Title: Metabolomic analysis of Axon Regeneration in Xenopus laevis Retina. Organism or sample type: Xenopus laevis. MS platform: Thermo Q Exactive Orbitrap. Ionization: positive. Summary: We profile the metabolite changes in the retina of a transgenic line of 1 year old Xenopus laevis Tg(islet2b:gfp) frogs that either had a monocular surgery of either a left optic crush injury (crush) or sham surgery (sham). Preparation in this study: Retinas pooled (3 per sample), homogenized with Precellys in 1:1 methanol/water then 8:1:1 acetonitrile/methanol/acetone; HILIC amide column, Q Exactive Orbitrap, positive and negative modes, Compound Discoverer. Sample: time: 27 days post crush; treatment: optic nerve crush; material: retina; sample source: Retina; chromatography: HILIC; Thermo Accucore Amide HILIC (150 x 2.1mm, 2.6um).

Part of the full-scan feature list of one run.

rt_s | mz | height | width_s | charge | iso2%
851 | 240.180 | 1.1e6 | 4 | 1 | -
851 | 282.315 | 1.0e6 | 4 | 1 | -
851 | 196.205 | 1.0e6 | 4 | - | -
851 | 130.159 | 9.5e5 | 4 | 1 | -
851 | 353.144 | 9.3e5 | 4 | 1 | -
851 | 256.299 | 8.7e5 | 4 | 1 | -
851 | 273.166 | 8.6e5 | 4 | 1 | -
851 | 263.088 | 8.3e5 | 4 | 1 | -
851 | 182.190 | 8.3e5 | 4 | - | -
851 | 296.242 | 8.2e5 | 4 | 1 | -
851 | 139.123 | 8.0e5 | 4 | 1 | -
851 | 79.990 | 7.5e5 | 4 | - | -
851 | 308.242 | 7.2e5 | 4 | 1 | -
851 | 146.117 | 7.1e5 | 4 | - | -
851 | 193.133 | 6.9e5 | 4 | 1 | -
851 | 100.112 | 6.4e5 | 4 | - | -
851 | 300.325 | 6.0e5 | 4 | 1 | -
851 | 167.154 | 6.0e5 | 4 | 1 | -
851 | 360.361 | 5.7e5 | 4 | 1 | -
851 | 336.273 | 5.5e5 | 4 | 1 | -
851 | 132.102 | 5.5e5 | 4 | 1 | -
851 | 141.138 | 5.4e5 | 4 | 1 | -
851 | 97.076 | 4.9e5 | 4 | - | -
851 | 153.138 | 4.8e5 | 4 | - | -
851 | 708.487 | 4.8e5 | 4 | 1 | -
851 | 118.123 | 4.7e5 | 4 | - | -
851 | 389.176 | 4.6e5 | 4 | 1 | -
851 | 217.104 | 4.5e5 | 4 | - | -
851 | 114.128 | 4.1e5 | 4 | 1 | -
851 | 146.980 | 4.0e5 | 4 | - | -
851 | 87.100 | 3.6e5 | 3 | - | -
851 | 277.113 | 3.2e5 | 4 | 1 | -
851 | 87.092 | 3.2e5 | 4 | - | -
851 | 268.211 | 3.1e5 | 4 | - | -
851 | 577.412 | 3.1e5 | 4 | - | -
851 | 621.438 | 3.1e5 | 4 | 1 | -
851 | 328.232 | 3.0e5 | 4 | - | -
851 | 81.045 | 3.0e5 | 4 | - | -
851 | 296.294 | 2.9e5 | 4 | - | -
851 | 212.149 | 2.8e5 | 4 | - | -
851 | 215.125 | 2.8e5 | 4 | - | -
851 | 95.061 | 2.8e5 | 4 | - | -
851 | 313.198 | 2.8e5 | 4 | - | -
851 | 305.156 | 2.8e5 | 4 | 1 | -
851 | 476.305 | 2.8e5 | 4 | 1 | -
856 | 102.092 | 2.8e6 | 3 | 1 | -
856 | 332.330 | 2.7e6 | 4 | 1 | 4
856 | 298.310 | 2.4e6 | 4 | 1 | -
856 | 125.107 | 2.3e6 | 4 | 1 | -
856 | 144.982 | 2.2e6 | 4 | - | -
856 | 88.112 | 2.2e6 | 4 | 1 | -
856 | 282.315 | 1.6e6 | 4 | 1 | -
856 | 146.117 | 1.6e6 | 4 | - | -
856 | 304.299 | 1.5e6 | 4 | 1 | 4
856 | 167.154 | 1.4e6 | 4 | 1 | -
856 | 263.088 | 1.3e6 | 4 | 1 | 4
856 | 256.299 | 1.3e6 | 4 | - | -
856 | 132.102 | 1.2e6 | 4 | - | -
856 | 240.180 | 1.2e6 | 4 | 1 | -
856 | 273.166 | 1.2e6 | 4 | 1 | -
856 | 130.159 | 1.1e6 | 4 | 1 | -
856 | 139.123 | 1.1e6 | 4 | - | -
856 | 146.980 | 1.1e6 | 4 | - | -
856 | 196.205 | 1.1e6 | 10 | 1 | -
856 | 75.100 | 1.0e6 | 4 | - | -
856 | 182.190 | 9.7e5 | 10 | - | -
856 | 296.242 | 9.6e5 | 4 | 1 | -
856 | 193.133 | 9.5e5 | 4 | 1 | -
856 | 300.325 | 9.5e5 | 4 | - | -
856 | 217.104 | 8.3e5 | 4 | - | -
856 | 620.435 | 7.9e5 | 10 | - | -
856 | 141.138 | 7.9e5 | 4 | 1 | -
856 | 576.409 | 7.8e5 | 10 | 1 | 8
856 | 532.383 | 7.7e5 | 10 | 1 | 6
856 | 308.242 | 7.6e5 | 8 | 1 | -
856 | 153.138 | 7.3e5 | 4 | - | -
856 | 118.123 | 7.0e5 | 4 | - | -
856 | 336.273 | 6.5e5 | 4 | 1 | -
856 | 389.177 | 6.5e5 | 4 | - | -
856 | 664.461 | 6.1e5 | 10 | 1 | 10
856 | 277.113 | 5.6e5 | 4 | 1 | -
856 | 215.125 | 5.6e5 | 4 | - | -
856 | 344.227 | 5.5e5 | 4 | 1 | -
856 | 203.175 | 5.3e5 | 4 | 1 | -
856 | 114.128 | 4.9e5 | 4 | 1 | -
856 | 388.253 | 4.9e5 | 10 | 1 | -
856 | 488.357 | 4.8e5 | 10 | - | -
856 | 296.294 | 4.7e5 | 4 | - | -
856 | 300.201 | 4.4e5 | 7 | 1 | -
856 | 250.201 | 4.4e5 | 4 | - | -
856 | 313.198 | 4.3e5 | 4 | 1 | -
856 | 251.185 | 3.9e5 | 4 | - | -
856 | 312.289 | 3.9e5 | 4 | - | -
856 | 337.145 | 3.8e5 | 4 | 1 | -
856 | 432.279 | 3.8e5 | 10 | 1 | -
856 | 268.211 | 3.7e5 | 4 | 1 | -
856 | 256.175 | 3.5e5 | 10 | 1 | -
856 | 212.149 | 3.5e5 | 4 | - | -
856 | 305.156 | 3.4e5 | 4 | - | -
856 | 346.309 | 3.4e5 | 4 | 1 | -
